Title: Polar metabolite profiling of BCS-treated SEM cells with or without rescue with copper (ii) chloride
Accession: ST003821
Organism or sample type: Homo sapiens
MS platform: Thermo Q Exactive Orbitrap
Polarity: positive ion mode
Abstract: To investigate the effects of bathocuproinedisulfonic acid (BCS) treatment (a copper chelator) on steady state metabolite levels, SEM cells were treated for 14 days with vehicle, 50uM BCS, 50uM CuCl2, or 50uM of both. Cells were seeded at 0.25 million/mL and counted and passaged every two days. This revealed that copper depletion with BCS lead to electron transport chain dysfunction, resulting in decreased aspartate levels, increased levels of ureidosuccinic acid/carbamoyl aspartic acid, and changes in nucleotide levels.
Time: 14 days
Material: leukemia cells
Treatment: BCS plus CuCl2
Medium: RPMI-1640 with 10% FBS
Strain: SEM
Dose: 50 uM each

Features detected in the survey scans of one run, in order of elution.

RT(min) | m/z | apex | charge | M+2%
4.45 | 90.108 | 2.9e5 | - | -
4.45 | 157.061 | 1.6e5 | - | -
4.45 | 381.169 | 1.5e5 | - | -
4.45 | 228.232 | 1.2e5 | - | -
4.45 | 90.547 | 1.0e5 | - | -
4.45 | 119.085 | 8.3e4 | - | -
4.45 | 185.117 | 7.6e4 | - | -
4.47 | 328.010 | 1.0e5 | - | -
4.47 | 146.081 | 9.1e4 | - | -
4.47 | 175.144 | 7.9e4 | - | -
4.50 | 403.118 | 1.4e5 | - | -
4.50 | 353.042 | 1.0e5 | - | -
4.50 | 316.176 | 8.3e4 | - | -
4.50 | 170.093 | 7.6e4 | - | -
4.52 | 147.076 | 3.4e5 | - | -
4.52 | 210.134 | 3.3e5 | - | -
4.52 | 158.190 | 3.2e5 | - | -
4.52 | 218.139 | 2.5e5 | - | -
4.52 | 86.060 | 2.2e5 | - | -
4.52 | 447.346 | 2.0e5 | - | -
4.52 | 396.959 | 1.9e5 | - | -
4.52 | 436.932 | 1.6e5 | - | -
4.52 | 450.972 | 1.5e5 | - | -
4.52 | 246.114 | 1.3e5 | - | -
4.52 | 90.218 | 1.2e5 | - | -
4.52 | 217.082 | 1.0e5 | - | -
4.52 | 235.154 | 7.4e4 | - | -
4.52 | 242.066 | 7.4e4 | - | -
4.55 | 111.055 | 4.7e5 | - | -
4.55 | 137.071 | 1.1e5 | - | -
4.55 | 115.063 | 8.1e4 | - | -
4.57 | 446.018 | 2.8e5 | - | -
4.57 | 200.092 | 7.1e4 | - | -
4.59 | 199.984 | 2.4e5 | - | -
4.59 | 294.206 | 7.4e4 | - | -
4.59 | 90.055 | 7.1e4 | - | -
4.59 | 205.064 | 6.6e4 | - | -
4.59 | 98.984 | 6.3e4 | - | -
4.62 | 178.050 | 9.6e4 | - | -
4.62 | 293.195 | 8.6e4 | - | -
